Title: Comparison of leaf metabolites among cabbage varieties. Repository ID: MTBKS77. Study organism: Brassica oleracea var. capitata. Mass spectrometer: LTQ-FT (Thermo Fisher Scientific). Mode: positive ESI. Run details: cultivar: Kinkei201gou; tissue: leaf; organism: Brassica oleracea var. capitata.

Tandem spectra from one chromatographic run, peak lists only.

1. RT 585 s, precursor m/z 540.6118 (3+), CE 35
736.3906:100%;491.0446:38%;356.2264:23%;283.6031:18%;278.2233:17%;524.0726:15%;271.1497:14%;411.2186:13%;348.3925:12%;449.0286:11%;512.9285:10%;469.2684:7%;379.1008:5%;265.0449:5%;425.3046:5%

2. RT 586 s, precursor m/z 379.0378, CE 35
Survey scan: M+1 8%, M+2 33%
311.0135:100%;310.0010:33%

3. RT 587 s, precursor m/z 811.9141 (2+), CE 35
736.9871:100%;680.4381:43%;1165.5845:12%;788.2961:11%;722.8796:9%;789.0416:8%;666.2748:8%;802.2734:7%;793.6533:7%;1164.6215:6%;737.9788:6%;1222.5938:6%;681.5789:5%;1166.5159:5%;1066.4719:5%;728.1363:5%;667.0358:4%

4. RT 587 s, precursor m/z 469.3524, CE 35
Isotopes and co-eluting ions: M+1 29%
451.1275:100%;371.1904:38%;394.9002:30%;396.9431:28%;353.7870:26%;378.8754:22%;408.0284:22%;428.1171:21%;377.1601:21%;413.8507:20%;340.1261:17%;233.0315:17%;449.3982:17%;434.1588:15%;308.2122:12%;293.0988:7%;336.8160:6%;438.9831:6%;334.6557:5%

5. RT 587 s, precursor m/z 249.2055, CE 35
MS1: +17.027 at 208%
173.1933:100%;115.1316:35%;117.1473:16%;174.9874:12%;101.1335:10%;231.2237:8%

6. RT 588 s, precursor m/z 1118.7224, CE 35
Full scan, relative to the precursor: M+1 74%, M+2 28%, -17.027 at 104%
875.4874:100%;1100.4723:43%;1089.8937:41%

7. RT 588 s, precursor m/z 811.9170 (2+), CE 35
736.7668:100%;680.2565:47%;737.5279:46%;788.5397:24%;681.0693:22%;1165.5437:22%;666.3257:14%;722.8281:12%;793.6926:12%;802.2641:10%;1166.5670:9%;1164.5808:9%;1066.5435:8%;723.5124:8%;1222.6150:7%;1223.6013:5%;1221.7917:4%;666.9983:4%;728.5687:4%;995.5149:4%;794.4252:3%;1067.4092:3%;789.4208:3%;308.1765:3%

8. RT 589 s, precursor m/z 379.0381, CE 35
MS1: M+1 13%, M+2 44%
310.9846:100%;310.0272:40%

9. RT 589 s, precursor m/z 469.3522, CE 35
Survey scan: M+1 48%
452.1053:100%;451.1678:89%;370.6709:43%;335.8912:23%;390.9491:20%;226.8918:19%;292.0720:18%;423.2133:18%;308.8393:11%;333.2200:10%;410.6903:10%;341.1443:9%;438.8349:8%;377.0611:7%;454.7317:5%;353.1048:5%;215.0322:4%;396.8642:4%

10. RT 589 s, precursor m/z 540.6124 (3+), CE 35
937.6955:100%;523.5867:73%;471.6022:66%;736.3392:49%;424.3627:39%;409.7880:31%;491.4176:25%;808.2219:23%;377.4906:11%

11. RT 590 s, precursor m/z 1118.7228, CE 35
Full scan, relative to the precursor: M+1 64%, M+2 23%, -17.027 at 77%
771.1487:100%;681.5689:46%

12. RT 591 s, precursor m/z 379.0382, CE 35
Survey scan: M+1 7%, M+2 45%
310.9390:100%;309.9142:27%

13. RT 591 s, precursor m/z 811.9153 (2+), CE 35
736.7802:100%;680.2507:51%;737.5580:44%;788.5287:22%;681.0284:20%;1165.5720:17%;723.1321:12%;666.5460:12%;794.0888:9%;802.2038:9%;1222.6396:9%;1164.6548:8%;1066.5208:8%;1166.5901:7%;1065.5255:5%;728.5972:4%;1221.5527:4%;727.8044:4%;995.4839:4%;665.9225:4%;793.3303:3%;722.5112:3%

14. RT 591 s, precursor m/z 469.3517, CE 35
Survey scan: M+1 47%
450.9232:100%;421.0454:91%;308.0829:40%;405.1953:36%;427.6588:36%;370.9805:35%;305.1060:33%;276.8238:28%;307.0872:27%;368.6696:24%;335.3888:19%;270.9826:17%;395.2374:15%;210.0438:15%;357.0288:15%;441.8768:14%;340.1544:13%;362.9452:9%;423.8095:8%;283.9742:7%

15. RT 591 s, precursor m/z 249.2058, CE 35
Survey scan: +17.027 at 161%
173.1187:100%;115.0089:30%;117.0769:13%;230.9955:8%;175.0372:4%

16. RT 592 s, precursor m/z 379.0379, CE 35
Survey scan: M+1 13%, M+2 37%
311.0210:100%;310.1329:42%

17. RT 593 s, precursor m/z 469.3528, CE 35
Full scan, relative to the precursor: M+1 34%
450.7622:100%;396.9841:45%;305.2416:33%;448.9975:24%;337.1438:23%;371.8286:20%;383.9370:18%;461.4249:18%;335.0302:18%;460.8169:17%;409.0219:15%;415.7282:12%;307.1003:11%;234.9016:11%;257.0676:9%;452.3362:7%;351.0673:7%;170.0627:4%

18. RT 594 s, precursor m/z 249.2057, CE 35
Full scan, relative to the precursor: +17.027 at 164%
172.9998:100%;115.0494:37%;117.1396:13%;231.0681:13%;175.0334:6%;101.1129:6%;189.1063:3%;86.0942:3%

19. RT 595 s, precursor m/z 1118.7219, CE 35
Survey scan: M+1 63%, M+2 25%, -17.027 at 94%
1054.6560:100%;1100.5649:58%;501.0406:23%;607.5884:23%

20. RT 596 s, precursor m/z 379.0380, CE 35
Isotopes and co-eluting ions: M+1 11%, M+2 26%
310.9599:100%;309.9926:33%

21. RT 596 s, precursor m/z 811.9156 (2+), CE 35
736.7793:100%;737.4710:77%;680.2261:44%;680.9615:31%;789.0275:21%;1165.5602:20%;723.0474:19%;788.3461:15%;1166.5385:11%;793.5143:11%;666.1583:11%;802.2279:9%;794.4146:8%;666.8046:8%;1164.4741:8%;1066.5394:8%;1222.5391:8%;728.1658:7%;1223.5370:5%;1065.3605:5%;995.5078:5%;1067.5723:4%;308.2062:3%

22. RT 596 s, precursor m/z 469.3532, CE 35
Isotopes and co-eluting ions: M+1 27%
450.9946:100%;364.8809:74%;422.9819:39%;289.1884:38%;248.0782:34%;415.4660:34%;335.0326:33%;352.0519:33%;441.1676:31%;409.1522:30%;425.1112:29%;424.0720:29%;362.9067:26%;381.4253:24%;307.1415:23%;397.1949:22%;323.1106:21%;240.1003:13%;454.8395:12%;406.9639:12%;337.0500:12%;267.0425:11%;366.9846:10%;371.0973:10%;452.1399:9%;219.0186:8%;258.1552:8%

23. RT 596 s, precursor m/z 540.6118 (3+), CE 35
736.4018:100%;678.9787:27%;525.2422:22%;318.0244:17%;217.3970:12%;253.4066:11%;468.3707:11%;484.9045:8%;395.2449:8%;308.1633:6%;378.1006:6%;378.9596:5%;510.4107:4%;450.3049:4%;522.7728:3%

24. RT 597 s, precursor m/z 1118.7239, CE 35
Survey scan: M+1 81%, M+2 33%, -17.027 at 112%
846.6732:100%;762.2377:65%;1090.5341:56%;682.2065:35%;520.4143:28%

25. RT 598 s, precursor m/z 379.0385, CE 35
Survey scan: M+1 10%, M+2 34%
310.9735:100%;309.9625:30%

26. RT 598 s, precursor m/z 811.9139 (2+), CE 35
736.7631:100%;680.2361:48%;737.5063:40%;788.5720:23%;681.0482:18%;1165.5875:18%;722.8666:13%;666.6404:12%;1164.6473:11%;802.2063:9%;1222.5408:7%;794.1047:7%;1066.5387:7%;665.9769:5%;1166.5891:5%;723.5938:5%;1065.5182:5%;793.3035:4%;728.5964:4%;995.4134:4%;789.4671:3%

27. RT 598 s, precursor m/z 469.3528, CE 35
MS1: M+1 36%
451.0009:100%;396.8278:37%;452.1313:37%;370.8336:29%;393.0866:26%;353.1908:22%;410.4585:21%;219.0462:18%;323.0707:18%;405.0222:18%;335.0007:16%;309.1680:11%;179.9789:8%;427.8793:8%;306.1793:6%;241.2374:5%

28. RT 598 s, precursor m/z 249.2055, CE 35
173.0720:100%;115.0497:32%;117.0827:17%;231.0759:15%;101.1401:7%;175.0472:7%

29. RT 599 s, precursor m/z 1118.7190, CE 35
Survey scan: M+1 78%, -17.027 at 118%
681.3595:100%

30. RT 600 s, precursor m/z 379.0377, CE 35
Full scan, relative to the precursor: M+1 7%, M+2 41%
310.9611:100%;309.9927:30%

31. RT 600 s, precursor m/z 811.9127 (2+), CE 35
737.0010:100%;680.2358:32%;788.6125:20%;680.9610:19%;1165.5818:12%;737.9414:10%;666.2838:8%;793.7038:8%;722.7667:7%;1166.5862:6%;1164.5934:6%;802.5512:5%;1066.5223:5%;723.5869:5%;1222.5371:4%;728.6249:4%;667.0132:4%;794.5048:4%;1065.5339:3%

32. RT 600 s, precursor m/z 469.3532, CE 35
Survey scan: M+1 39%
451.1349:100%;321.8829:29%;379.0846:21%;415.2256:21%;331.0253:21%;340.1512:19%;428.2653:16%;308.1797:16%;408.9357:14%;319.9931:13%;289.7771:9%;252.9901:7%;405.3160:6%;432.9966:6%;283.9953:6%;397.2818:6%;394.1771:5%;404.3647:4%;314.2024:4%;243.1167:4%;302.0437:4%;337.2167:3%

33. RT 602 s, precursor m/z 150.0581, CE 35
133.0614:100%;104.0782:33%

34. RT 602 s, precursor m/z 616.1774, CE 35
309.1101:100%;308.0987:73%;454.2141:28%;598.4296:24%;597.5220:21%;436.1945:16%;415.0453:14%;280.1435:14%;463.4351:13%;533.8431:12%;525.4312:10%;234.1817:9%;451.3708:8%;369.2141:8%;413.9100:8%;512.2088:8%;588.2434:7%;476.2322:7%;553.5814:7%;448.2162:6%;233.2017:5%;450.2362:4%;179.1990:3%

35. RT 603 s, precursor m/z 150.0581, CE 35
133.0085:100%;104.0982:31%

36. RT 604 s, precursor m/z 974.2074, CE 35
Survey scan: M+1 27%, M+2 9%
308.0936:100%;614.7693:45%;585.5285:4%;844.7122:3%

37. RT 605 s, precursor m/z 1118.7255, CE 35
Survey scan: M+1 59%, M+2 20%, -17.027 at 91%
1089.5798:100%;452.1502:19%

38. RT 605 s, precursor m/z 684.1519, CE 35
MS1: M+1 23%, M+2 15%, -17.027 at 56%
428.9534:100%;475.1932:93%;554.1142:69%;341.0243:41%;267.2694:37%;473.1862:33%;665.1971:30%;555.4681:24%;444.7285:22%;666.0551:20%;250.1424:20%;490.7534:18%;441.9993:16%;494.3758:12%;545.4060:9%;514.4552:5%;639.5186:5%;355.1664:4%

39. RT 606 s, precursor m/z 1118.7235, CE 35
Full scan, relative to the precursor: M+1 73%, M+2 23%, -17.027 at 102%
638.0466:100%;623.2446:46%;1100.9404:33%

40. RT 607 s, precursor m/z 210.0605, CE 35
192.9077:100%;175.0741:6%
